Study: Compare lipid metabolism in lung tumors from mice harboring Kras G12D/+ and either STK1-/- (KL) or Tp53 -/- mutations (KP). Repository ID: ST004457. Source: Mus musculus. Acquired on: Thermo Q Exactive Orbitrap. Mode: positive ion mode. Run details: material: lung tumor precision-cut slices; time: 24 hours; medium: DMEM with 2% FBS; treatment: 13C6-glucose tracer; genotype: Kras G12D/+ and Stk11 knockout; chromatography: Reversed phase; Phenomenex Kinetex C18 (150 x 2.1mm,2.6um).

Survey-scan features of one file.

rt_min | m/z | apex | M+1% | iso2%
11.12 | 1427.033 | 7.8e6 | 96 | 40
11.12 | 1450.084 | 4.9e6 | 87 | 39
11.12 | 1033.733 | 2.9e6 | 59 | 26
11.12 | 888.595 | 2.1e6 | 63 | -
11.12 | 723.540 | 1.9e6 | 30 | -
11.12 | 753.545 | 1.7e6 | - | -
11.12 | 1589.085 | 1.4e6 | - | -
11.12 | 800.551 | 1.2e6 | - | -
11.13 | 755.554 | 9.6e6 | 45 | 18
11.13 | 594.576 | 8.2e6 | 33 | -
11.13 | 786.625 | 3.2e6 | - | -
11.13 | 784.618 | 2.8e6 | - | -
11.13 | 770.532 | 2.0e6 | 74 | -
11.13 | 769.548 | 1.8e6 | - | -
11.13 | 713.509 | 1.1e6 | - | -
11.14 | 592.569 | 8.9e6 | - | -
11.14 | 596.583 | 4.0e6 | 35 | -
11.14 | 1620.094 | 1.9e6 | 113 | 61
11.14 | 780.606 | 1.6e6 | - | -
11.14 | 1520.040 | 1.5e6 | 93 | 66
11.14 | 788.633 | 1.3e6 | - | -
11.15 | 590.562 | 7.9e6 | 61 | -
11.15 | 1504.078 | 5.9e6 | 82 | 48
11.15 | 771.514 | 5.8e6 | 49 | -
11.15 | 588.555 | 5.0e6 | 61 | -
11.15 | 1229.773 | 4.4e6 | - | -
11.15 | 1406.077 | 1.8e6 | 58 | -
11.15 | 781.610 | 1.4e6 | - | -
11.15 | 598.589 | 1.3e6 | - | -
11.15 | 1470.105 | 1.3e6 | - | -
11.15 | 769.599 | 1.2e6 | - | -
11.15 | 1024.677 | 6.2e6 | 63 | 23
11.15 | 1515.082 | 4.5e6 | 73 | 34
11.15 | 586.548 | 2.6e6 | 57 | -
11.15 | 679.448 | 2.2e6 | 46 | -
11.15 | 1471.108 | 2.0e6 | 64 | 64
11.15 | 828.575 | 1.2e6 | - | -
11.16 | 1459.067 | 7.9e6 | 70 | 43
11.16 | 593.572 | 4.8e6 | - | -
11.16 | 1511.053 | 3.9e6 | 61 | 38
